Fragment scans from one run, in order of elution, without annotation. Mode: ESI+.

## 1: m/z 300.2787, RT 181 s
140.143 [7]
141.148 [3]
162.972 [2]
175.051 [2]
178.957 [2]
185.109 [2]
209.148 [3]
212.069 [2]
223.097 [2]
235.165 [2]
257.247 [2]
261.111 [2]
263.731 [6]
264.238 [2]
264.725 [2]
269.020 [2]
275.199 [3]
300.278 [100]

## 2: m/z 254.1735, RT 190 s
99.043 [7]
111.079 [8]
123.122 [6]
125.988 [6]
133.103 [12]
135.120 [8]
146.049 [7]
147.115 [6]
159.118 [6]
159.975 [6]
162.977 [7]
176.050 [7]
179.105 [24]
207.182 [7]
215.059 [9]
229.065 [8]
243.085 [6]
254.173 [100]

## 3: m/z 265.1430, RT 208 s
123.048 [11]
135.113 [8]
156.099 [9]
162.982 [12]
177.086 [10]
185.119 [12]
186.933 [9]
187.096 [9]
187.935 [10]
202.103 [9]
203.102 [14]
207.113 [8]
219.123 [11]
230.079 [8]
249.146 [8]
261.017 [10]
263.122 [37]
265.141 [100]

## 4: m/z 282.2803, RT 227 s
73.085 [9]
101.003 [14]
117.064 [7]
121.100 [7]
159.118 [7]
193.119 [7]
203.104 [39]
204.107 [10]
205.116 [11]
219.100 [12]
220.082 [7]
221.115 [8]
227.076 [7]
237.099 [11]
266.721 [7]
269.906 [8]
280.141 [7]
282.279 [100]

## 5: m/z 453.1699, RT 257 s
168.956 [2]
217.049 [2]
235.102 [2]
255.185 [2]
275.153 [2]
280.994 [3]
297.178 [2]
315.192 [3]
316.328 [2]
356.885 [2]
358.214 [2]
397.453 [2]
404.127 [2]
440.279 [2]
446.915 [2]
451.179 [2]
451.232 [3]
453.165 [100]

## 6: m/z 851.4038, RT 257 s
226.956 [7]
287.217 [6]
331.931 [6]
418.928 [7]
435.278 [7]
437.192 [100]
437.290 [6]
438.195 [56]
439.195 [15]
439.235 [7]
483.198 [6]
494.821 [8]
567.577 [6]
667.236 [7]
710.802 [6]
781.669 [6]
790.610 [7]
807.994 [10]

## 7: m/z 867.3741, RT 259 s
261.066 [3]
337.967 [3]
397.230 [3]
427.880 [4]
437.195 [8]
453.166 [100]
454.171 [24]
455.164 [19]
456.164 [3]
734.902 [3]
804.977 [3]

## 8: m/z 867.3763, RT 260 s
254.277 [3]
299.857 [3]
329.124 [3]
394.756 [3]
437.195 [7]
438.198 [3]
452.109 [4]
453.168 [100]
453.252 [3]
453.280 [3]
454.170 [39]
455.170 [12]
455.429 [4]
456.163 [5]
457.845 [3]
605.288 [3]
773.842 [3]
865.515 [3]

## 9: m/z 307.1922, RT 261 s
107.965 [9]
108.095 [10]
119.089 [10]
132.013 [10]
150.103 [10]
152.945 [21]
172.961 [11]
187.123 [12]
208.058 [11]
210.069 [10]
219.145 [13]
257.972 [10]
267.124 [11]
294.201 [11]
304.956 [12]
305.135 [13]
305.164 [14]
307.191 [100]

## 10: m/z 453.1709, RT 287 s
150.882 [6]
165.121 [4]
192.095 [4]
207.139 [5]
243.100 [4]
298.872 [4]
315.061 [4]
333.158 [5]
335.917 [6]
339.289 [5]
342.840 [4]
365.722 [5]
373.182 [4]
378.790 [6]
398.863 [4]
412.152 [5]
413.260 [5]
453.166 [100]

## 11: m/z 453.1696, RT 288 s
152.139 [6]
220.076 [6]
221.117 [6]
228.108 [6]
264.829 [5]
271.090 [6]
282.086 [5]
321.159 [5]
339.887 [5]
342.372 [5]
343.057 [6]
366.370 [5]
373.209 [5]
393.270 [5]
405.993 [5]
410.215 [6]
451.251 [5]
453.168 [100]

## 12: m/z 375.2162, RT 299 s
136.051 [9]
140.144 [10]
145.098 [8]
167.074 [8]
182.903 [9]
188.105 [11]
193.155 [8]
194.996 [8]
238.911 [11]
277.160 [10]
278.215 [10]
295.167 [10]
296.931 [10]
313.216 [9]
335.064 [10]
345.173 [9]
356.960 [10]
375.212 [100]

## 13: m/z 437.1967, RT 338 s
109.028 [7]
113.002 [8]
119.089 [7]
179.108 [8]
219.103 [8]
226.108 [7]
258.131 [8]
262.163 [7]
290.115 [7]
291.109 [7]
294.915 [7]
312.171 [7]
356.141 [7]
357.209 [7]
359.190 [7]
371.157 [9]
396.140 [9]
437.194 [100]

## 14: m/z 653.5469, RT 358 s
235.942 [9]
251.918 [8]
252.165 [10]
261.156 [9]
271.088 [7]
289.179 [5]
325.182 [7]
338.266 [100]
339.269 [32]
339.319 [10]
356.274 [6]
361.242 [9]
452.821 [9]
651.450 [8]

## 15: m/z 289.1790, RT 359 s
92.885 [5]
97.065 [4]
122.059 [6]
124.987 [4]
170.099 [4]
177.790 [4]
220.141 [4]
220.931 [3]
229.156 [5]
245.212 [5]
260.886 [4]
286.311 [4]
287.130 [6]
287.157 [7]
287.317 [21]
289.176 [100]

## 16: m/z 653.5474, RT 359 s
252.193 [6]
274.925 [5]
289.177 [8]
301.172 [5]
307.187 [5]
337.109 [9]
338.266 [100]
338.692 [4]
339.266 [31]
340.270 [15]
355.256 [6]
376.184 [6]
401.232 [5]
418.810 [4]
543.333 [5]

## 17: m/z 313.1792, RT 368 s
104.930 [6]
125.061 [5]
137.136 [7]
159.960 [5]
161.100 [7]
163.076 [6]
195.099 [6]
223.089 [7]
235.123 [6]
237.121 [6]
251.255 [8]
254.890 [6]
269.115 [7]
271.258 [6]
311.262 [7]
313.177 [100]

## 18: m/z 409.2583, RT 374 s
135.053 [5]
140.961 [4]
159.088 [4]
165.085 [4]
243.113 [5]
279.159 [11]
280.164 [6]
281.168 [12]
291.973 [4]
331.185 [4]
350.891 [4]
367.667 [5]
370.906 [5]
371.163 [6]
372.157 [4]
406.267 [10]
407.184 [22]
409.256 [100]

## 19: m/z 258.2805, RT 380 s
120.112 [4]
127.151 [5]
133.103 [4]
159.138 [5]
185.095 [6]
198.921 [5]
206.098 [5]
207.178 [5]
215.144 [4]
216.937 [5]
226.923 [4]
231.109 [5]
232.923 [5]
238.124 [5]
240.270 [7]
255.036 [5]
256.300 [26]
258.278 [100]

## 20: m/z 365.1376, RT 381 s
119.052 [3]
147.075 [3]
204.139 [3]
216.944 [3]
226.946 [5]
243.097 [4]
262.193 [3]
269.144 [3]
280.257 [3]
283.193 [3]
287.203 [3]
320.899 [3]
321.213 [4]
338.930 [3]
362.236 [6]
363.251 [13]
363.305 [3]
365.136 [100]

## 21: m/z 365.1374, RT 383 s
125.058 [3]
158.961 [4]
164.819 [3]
174.102 [3]
187.145 [4]
216.140 [3]
230.145 [3]
237.148 [3]
281.104 [3]
297.180 [4]
298.174 [4]
304.886 [5]
327.216 [3]
346.109 [3]
363.185 [4]
363.248 [26]
363.313 [4]
365.135 [100]

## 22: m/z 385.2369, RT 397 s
113.100 [6]
124.119 [7]
159.120 [6]
168.148 [5]
193.156 [6]
259.166 [10]
269.991 [7]
284.223 [6]
289.177 [6]
301.988 [7]
302.172 [5]
344.874 [9]
347.154 [5]
352.784 [6]
369.134 [5]
382.206 [7]
383.271 [10]
385.234 [100]

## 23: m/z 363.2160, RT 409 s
133.064 [7]
195.072 [7]
226.201 [7]
226.956 [7]
239.173 [8]
239.764 [9]
259.079 [9]
267.157 [8]
276.161 [10]
300.896 [7]
304.209 [7]
306.048 [9]
321.029 [7]
324.227 [7]
360.229 [8]
361.159 [7]
361.196 [9]
363.215 [100]

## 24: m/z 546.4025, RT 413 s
123.130 [79]
144.086 [70]
147.085 [62]
158.967 [52]
177.111 [53]
195.072 [83]
215.211 [51]
222.145 [51]
242.087 [51]
265.150 [55]
309.103 [60]
375.216 [62]
403.229 [48]
411.244 [61]
529.379 [100]
530.380 [64]
543.342 [64]
546.397 [95]

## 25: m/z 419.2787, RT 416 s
133.089 [5]
142.057 [7]
167.065 [7]
179.103 [5]
186.971 [5]
197.053 [6]
202.108 [5]
203.145 [6]
205.122 [6]
216.920 [5]
227.065 [5]
239.025 [5]
279.155 [6]
293.125 [5]
302.143 [5]
304.844 [4]
412.286 [5]
419.275 [100]

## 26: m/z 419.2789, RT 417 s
127.038 [1]
142.055 [1]
159.120 [1]
223.113 [1]
247.136 [1]
269.092 [1]
279.157 [1]
289.204 [1]
301.139 [1]
344.205 [1]
397.183 [1]
399.169 [1]
416.374 [1]
417.206 [1]
417.247 [2]
417.339 [1]
417.756 [1]
419.277 [100]

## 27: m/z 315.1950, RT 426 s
127.117 [8]
150.062 [5]
151.070 [6]
189.105 [6]
191.111 [6]
215.102 [6]
221.040 [6]
224.140 [6]
235.121 [6]
249.180 [5]
264.204 [8]
271.917 [5]
273.920 [5]
313.171 [9]
313.223 [5]
313.266 [5]
313.301 [6]
315.192 [100]

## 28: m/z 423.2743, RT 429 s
51.006 [6]
87.944 [6]
140.147 [8]
175.143 [5]
194.144 [6]
235.124 [6]
259.098 [6]
279.158 [24]
280.161 [34]
281.169 [26]
282.181 [10]
288.918 [9]
307.188 [9]
308.194 [11]
337.147 [7]
420.278 [15]
421.228 [8]
423.271 [100]

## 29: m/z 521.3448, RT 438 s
112.046 [9]
133.087 [8]
152.072 [8]
226.940 [9]
239.092 [8]
284.129 [8]
288.149 [9]
318.235 [9]
382.833 [8]
385.115 [8]
421.180 [9]
428.754 [8]
468.204 [8]
483.163 [9]
518.366 [17]
519.135 [9]
519.334 [20]
521.345 [100]

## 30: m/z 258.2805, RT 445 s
60.070 [5]
99.990 [5]
113.975 [5]
121.107 [6]
125.130 [5]
135.062 [7]
144.038 [7]
169.096 [4]
189.034 [9]
189.163 [6]
209.043 [5]
219.091 [5]
240.283 [6]
243.048 [5]
256.175 [5]
256.259 [9]
256.295 [8]
258.278 [100]

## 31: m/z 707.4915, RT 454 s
179.141 [6]
221.111 [7]
261.146 [6]
311.244 [6]
317.221 [6]
337.997 [7]
339.202 [6]
359.723 [6]
361.264 [8]
373.198 [6]
383.227 [11]
393.314 [7]
467.519 [6]
494.560 [6]
631.889 [8]
704.364 [12]
705.388 [6]
707.487 [100]

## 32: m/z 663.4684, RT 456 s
116.853 [9]
121.106 [12]
226.956 [9]
249.913 [7]
287.059 [8]
307.131 [7]
315.167 [8]
317.202 [14]
340.082 [8]
345.237 [21]
346.261 [8]
357.352 [8]
494.803 [8]
509.827 [8]
515.202 [9]
551.827 [9]
661.337 [8]
663.466 [100]

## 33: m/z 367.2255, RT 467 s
119.082 [7]
133.099 [5]
135.118 [5]
143.047 [6]
195.030 [6]
208.057 [5]
214.138 [5]
223.051 [8]
263.106 [6]
279.116 [6]
287.309 [6]
301.162 [8]
301.342 [5]
325.218 [6]
345.203 [5]
364.446 [6]
367.226 [100]

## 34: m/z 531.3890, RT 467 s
177.048 [7]
195.102 [8]
218.000 [9]
235.121 [7]
263.206 [6]
264.104 [7]
269.106 [7]
278.143 [7]
302.808 [6]
318.228 [6]
318.683 [7]
331.262 [6]
337.262 [6]
358.207 [6]
390.241 [6]
404.716 [8]
411.378 [7]
531.386 [100]

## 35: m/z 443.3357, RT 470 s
245.016 [9]
295.869 [10]
304.889 [10]
361.049 [9]
375.354 [11]
376.242 [8]
383.250 [9]
443.333 [100]

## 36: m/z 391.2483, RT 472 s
133.089 [7]
145.950 [7]
234.182 [6]
257.039 [8]
262.175 [10]
276.184 [8]
279.189 [7]
280.167 [9]
280.261 [7]
293.150 [7]
315.238 [7]
319.152 [6]
326.001 [7]
350.280 [7]
360.225 [7]
369.210 [9]
389.228 [7]
391.245 [100]

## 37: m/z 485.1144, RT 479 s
163.071 [8]
185.133 [8]
207.065 [9]
242.199 [8]
283.147 [9]
319.219 [9]
372.188 [8]
398.057 [8]
399.193 [8]
482.310 [10]
482.791 [7]
485.109 [100]

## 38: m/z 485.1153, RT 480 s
140.144 [4]
158.966 [3]
176.080 [3]
179.071 [3]
183.118 [3]
201.052 [3]
214.981 [3]
288.928 [4]
307.198 [3]
386.925 [3]
416.268 [3]
441.090 [3]
449.072 [3]
482.315 [5]
482.787 [6]
482.821 [8]
483.312 [3]
485.115 [100]

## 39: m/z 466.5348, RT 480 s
139.136 [8]
149.042 [8]
161.097 [8]
173.090 [9]
209.040 [8]
219.139 [9]
225.054 [8]
281.054 [9]
300.061 [7]
300.085 [7]
330.971 [10]
336.239 [7]
349.216 [7]
354.195 [7]
362.101 [9]
369.237 [10]
418.680 [7]
466.534 [100]

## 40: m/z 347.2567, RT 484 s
119.084 [4]
123.042 [4]
134.072 [4]
141.072 [4]
142.124 [4]
155.089 [4]
161.097 [4]
173.058 [4]
173.126 [4]
209.121 [4]
235.137 [5]
251.142 [5]
263.115 [4]
263.167 [4]
304.261 [4]
345.232 [10]
345.285 [4]
347.255 [100]

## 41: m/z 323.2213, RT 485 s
149.095 [8]
153.127 [9]
159.116 [8]
219.181 [9]
235.136 [10]
264.198 [7]
275.198 [5]
277.197 [7]
281.189 [14]
303.234 [9]
321.200 [7]
323.220 [100]

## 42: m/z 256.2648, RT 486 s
102.087 [2]
123.117 [2]
132.111 [2]
135.081 [2]
135.118 [2]
147.114 [2]
161.140 [2]
171.116 [2]
177.156 [2]
179.111 [2]
188.982 [2]
189.161 [3]
214.234 [2]
223.099 [2]
226.168 [2]
236.132 [2]
239.148 [2]
256.264 [100]

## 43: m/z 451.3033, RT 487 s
160.976 [5]
165.085 [5]
175.911 [5]
185.133 [5]
251.170 [5]
273.189 [5]
273.255 [5]
279.186 [5]
289.191 [5]
299.158 [5]
307.187 [29]
308.194 [29]
308.252 [7]
309.202 [23]
310.212 [7]
318.210 [5]
344.054 [6]
451.301 [100]

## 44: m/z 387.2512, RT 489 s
181.079 [11]
216.144 [13]
217.121 [35]
218.130 [14]
258.159 [92]
259.160 [18]
269.149 [15]
275.155 [12]
287.158 [11]
298.161 [15]
299.161 [100]
300.162 [25]
316.171 [12]
369.240 [27]
370.247 [13]
385.173 [13]
385.235 [19]
387.252 [68]

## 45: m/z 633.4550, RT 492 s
158.964 [21]
223.143 [11]
225.056 [10]
226.954 [24]
275.153 [14]
277.135 [9]
278.897 [9]
283.134 [11]
287.204 [13]
299.217 [9]
347.207 [9]
362.923 [9]
499.914 [10]
500.056 [9]
521.202 [9]
599.871 [9]
629.420 [11]
633.455 [100]

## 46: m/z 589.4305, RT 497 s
142.934 [8]
251.119 [7]
293.151 [9]
297.185 [8]
299.157 [8]
301.143 [8]
345.217 [7]
349.166 [7]
360.810 [8]
372.167 [9]
386.177 [8]
387.238 [10]
401.223 [8]
448.839 [7]
467.377 [7]
529.214 [7]
556.310 [8]
589.424 [100]

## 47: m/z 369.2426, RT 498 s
119.080 [2]
145.098 [2]
216.149 [2]
227.880 [2]
247.151 [4]
258.272 [2]
263.099 [3]
281.244 [3]
295.219 [2]
297.137 [2]
301.179 [2]
304.198 [3]
314.112 [2]
327.223 [2]
339.212 [2]
339.780 [2]
350.757 [2]
369.239 [100]

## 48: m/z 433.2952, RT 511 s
141.074 [3]
158.963 [4]
164.919 [2]
220.934 [2]
222.136 [3]
226.952 [11]
227.949 [3]
229.120 [3]
276.211 [2]
305.849 [3]
319.193 [4]
353.270 [3]
355.312 [2]
357.303 [3]
363.287 [3]
365.209 [3]
382.148 [4]
433.293 [100]

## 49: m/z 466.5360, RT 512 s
128.957 [7]
159.093 [8]
192.114 [6]
195.127 [8]
216.926 [7]
225.041 [7]
239.151 [7]
242.118 [8]
273.057 [7]
285.873 [8]
357.130 [7]
370.251 [8]
386.166 [7]
449.831 [8]
464.470 [9]
466.535 [100]

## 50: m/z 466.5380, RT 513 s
118.066 [5]
128.075 [5]
242.130 [4]
265.960 [4]
270.180 [4]
289.153 [4]
333.245 [4]
333.983 [4]
356.194 [5]
369.242 [15]
370.236 [5]
376.809 [5]
426.178 [5]
447.272 [4]
463.445 [4]
464.369 [4]
464.466 [4]
466.534 [100]

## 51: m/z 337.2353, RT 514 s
185.016 [8]
250.895 [8]
257.099 [8]
258.272 [8]
259.102 [11]
259.127 [9]
261.184 [10]
265.101 [8]
270.891 [9]
272.876 [10]
318.881 [11]
327.011 [8]
333.291 [8]
334.227 [13]
335.155 [13]
335.219 [16]
335.276 [9]
337.233 [100]

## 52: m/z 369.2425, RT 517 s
99.081 [11]
141.086 [11]
205.164 [10]
257.192 [9]
281.158 [11]
295.890 [10]
303.230 [16]
313.664 [11]
314.338 [13]
321.251 [10]
327.220 [17]
345.236 [10]
346.213 [11]
346.257 [12]
367.018 [11]
367.132 [11]
367.283 [10]
369.240 [100]

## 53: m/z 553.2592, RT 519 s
200.243 [4]
244.135 [4]
261.143 [5]
332.182 [4]
345.159 [5]
352.960 [4]
383.917 [4]
409.321 [6]
419.184 [5]
480.943 [4]
516.826 [4]
518.329 [5]
537.018 [5]
537.341 [4]
550.650 [4]
551.019 [4]
551.622 [4]
553.256 [100]

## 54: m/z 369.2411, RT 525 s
78.905 [8]
152.117 [10]
178.967 [8]
179.138 [6]
200.231 [7]
217.184 [7]
235.066 [8]
257.956 [8]
258.279 [9]
263.306 [7]
285.106 [7]
332.392 [7]
348.245 [6]
354.247 [8]
366.402 [6]
367.232 [11]
367.262 [7]
369.238 [100]

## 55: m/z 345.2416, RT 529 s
74.948 [5]
122.096 [4]
163.079 [5]
171.116 [4]
175.120 [4]
178.167 [4]
216.185 [4]
253.155 [4]
275.243 [4]
277.179 [4]
286.321 [4]
302.106 [4]
303.179 [4]
305.248 [4]
305.352 [4]
309.845 [5]
343.132 [4]
345.240 [100]

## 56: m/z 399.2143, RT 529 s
95.067 [7]
121.034 [8]
122.072 [10]
151.112 [7]
199.067 [10]
213.042 [8]
220.109 [8]
234.106 [8]
243.073 [8]
305.057 [8]
305.206 [8]
307.860 [8]
356.228 [9]
365.198 [9]
369.287 [9]
377.158 [8]
396.248 [9]
399.211 [100]

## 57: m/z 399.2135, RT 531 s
128.955 [7]
245.063 [5]
251.094 [5]
262.915 [5]
269.190 [8]
287.170 [5]
299.153 [4]
311.950 [5]
338.224 [5]
351.272 [5]
389.216 [7]
396.258 [4]
399.213 [100]

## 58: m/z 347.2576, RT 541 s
169.094 [8]
175.128 [11]
215.022 [9]
223.087 [7]
237.219 [7]
285.231 [9]
289.252 [8]
296.737 [9]
301.860 [7]
305.141 [9]
320.209 [8]
327.224 [7]
332.240 [7]
337.752 [8]
345.107 [7]
345.240 [57]
345.292 [9]
347.256 [100]

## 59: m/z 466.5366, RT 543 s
105.972 [5]
141.091 [4]
142.941 [4]
190.116 [4]
243.287 [4]
264.920 [4]
295.195 [4]
302.205 [4]
306.152 [4]
393.203 [4]
401.291 [4]
442.177 [4]
461.814 [4]
466.533 [100]

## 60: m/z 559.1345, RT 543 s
145.079 [6]
223.092 [5]
225.062 [5]
232.094 [6]
247.095 [5]
288.927 [5]
292.258 [5]
293.273 [6]
294.109 [6]
301.210 [59]
302.213 [21]
389.274 [6]
407.170 [5]
463.256 [5]
492.517 [5]
497.264 [5]
547.153 [6]
559.128 [100]

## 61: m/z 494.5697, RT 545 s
133.085 [6]
144.102 [8]
221.105 [7]
226.954 [5]
242.280 [5]
346.187 [6]
369.231 [6]
369.267 [9]
413.345 [7]
432.317 [7]
449.307 [6]
491.334 [6]
493.029 [7]
494.565 [100]

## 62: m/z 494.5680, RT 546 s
115.053 [3]
157.108 [3]
179.077 [4]
188.064 [3]
195.099 [3]
211.123 [3]
220.103 [3]
226.948 [10]
247.118 [3]
257.148 [3]
277.197 [3]
278.222 [4]
294.939 [3]
318.218 [4]
365.685 [3]
426.317 [3]
449.899 [3]
494.566 [100]

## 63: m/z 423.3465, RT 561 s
126.944 [5]
161.026 [5]
201.125 [7]
231.070 [7]
272.111 [6]
310.254 [6]
347.265 [7]
367.186 [7]
378.019 [5]
382.315 [7]
406.174 [6]
423.343 [100]

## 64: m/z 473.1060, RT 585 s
116.054 [7]
118.051 [5]
128.136 [5]
172.049 [4]
172.115 [28]
173.120 [5]
200.953 [4]
226.950 [5]
235.136 [5]
286.029 [5]
325.358 [4]
412.412 [5]
420.250 [4]
451.289 [4]
471.105 [100]
471.331 [12]
471.366 [7]
473.103 [63]

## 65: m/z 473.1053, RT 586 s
113.053 [6]
116.053 [18]
117.054 [6]
128.145 [5]
132.846 [6]
172.117 [45]
173.119 [5]
184.890 [5]
286.034 [5]
298.013 [7]
301.249 [6]
311.223 [5]
343.807 [5]
345.241 [6]
469.559 [7]
471.105 [100]
471.324 [8]
473.102 [52]

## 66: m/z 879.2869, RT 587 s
116.055 [6]
172.118 [10]
200.952 [6]
226.953 [7]
238.933 [6]
252.877 [6]
269.033 [6]
281.198 [7]
294.957 [8]
341.265 [8]
376.262 [7]
404.837 [6]
471.104 [100]
472.114 [22]
473.107 [69]
473.180 [6]
474.100 [13]
573.274 [6]

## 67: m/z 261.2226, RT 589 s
113.055 [17]
119.900 [20]
131.081 [22]
135.122 [20]
145.100 [19]
145.878 [25]
157.106 [22]
161.131 [20]
163.150 [18]
175.141 [17]
187.153 [20]
198.960 [21]
202.159 [17]
241.184 [18]
243.211 [63]
259.116 [34]
259.282 [100]
261.220 [91]

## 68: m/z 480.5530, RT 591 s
151.144 [6]
173.042 [5]
175.953 [10]
206.203 [7]
242.280 [7]
243.104 [6]
260.169 [5]
288.920 [5]
329.236 [5]
329.261 [5]
368.239 [6]
382.304 [5]
420.265 [4]
439.290 [5]
441.278 [5]
477.335 [5]
478.523 [5]
480.549 [100]

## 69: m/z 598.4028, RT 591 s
158.968 [8]
207.133 [8]
221.158 [7]
226.945 [13]
394.273 [7]
464.366 [6]
464.881 [7]
466.208 [7]
468.816 [6]
482.761 [6]
495.322 [7]
512.378 [6]
532.911 [7]
587.908 [13]
595.385 [9]
596.418 [9]
596.729 [8]
598.396 [100]

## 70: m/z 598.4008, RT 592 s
132.090 [9]
226.948 [15]
270.272 [6]
307.729 [6]
313.270 [6]
319.198 [7]
362.927 [6]
379.930 [6]
381.363 [7]
395.195 [6]
427.864 [6]
459.853 [6]
552.796 [7]
595.335 [9]
595.918 [9]
596.600 [7]
596.676 [7]
598.401 [100]

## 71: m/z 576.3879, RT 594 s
158.961 [6]
170.967 [7]
211.120 [6]
223.116 [12]
226.955 [14]
244.926 [7]
270.288 [6]
271.304 [6]
299.154 [8]
346.790 [8]
440.254 [7]
442.864 [7]
518.269 [7]
566.890 [10]
568.645 [10]
573.402 [7]
573.901 [8]
576.383 [100]

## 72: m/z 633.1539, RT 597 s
158.964 [6]
226.951 [18]
248.082 [4]
258.167 [3]
298.088 [4]
329.254 [3]
343.187 [3]
343.884 [4]
362.928 [15]
363.926 [5]
391.130 [3]
430.912 [13]
498.898 [5]
530.329 [3]
598.392 [8]
619.284 [3]
631.435 [5]
633.152 [100]

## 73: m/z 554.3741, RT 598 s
133.979 [11]
144.105 [11]
187.151 [11]
222.000 [10]
278.172 [9]
284.908 [11]
337.872 [12]
404.908 [9]
416.865 [9]
438.760 [12]
441.232 [10]
446.305 [10]
551.119 [9]
551.318 [10]
551.898 [11]
552.375 [11]
554.369 [100]

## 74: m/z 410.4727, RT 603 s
99.051 [10]
116.048 [8]
207.179 [9]
214.243 [8]
252.879 [9]
273.038 [7]
313.721 [8]
365.803 [7]
375.293 [8]
408.279 [8]
410.470 [100]

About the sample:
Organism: Cyanobacteria
MS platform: maXis
Study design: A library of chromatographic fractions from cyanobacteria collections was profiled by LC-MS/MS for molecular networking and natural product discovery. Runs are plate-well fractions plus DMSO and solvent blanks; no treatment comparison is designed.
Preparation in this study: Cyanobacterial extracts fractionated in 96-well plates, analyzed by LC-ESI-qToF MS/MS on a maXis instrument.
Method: LC-ESI-qToF MS/MS, maXis
Project: Cyanobacteria
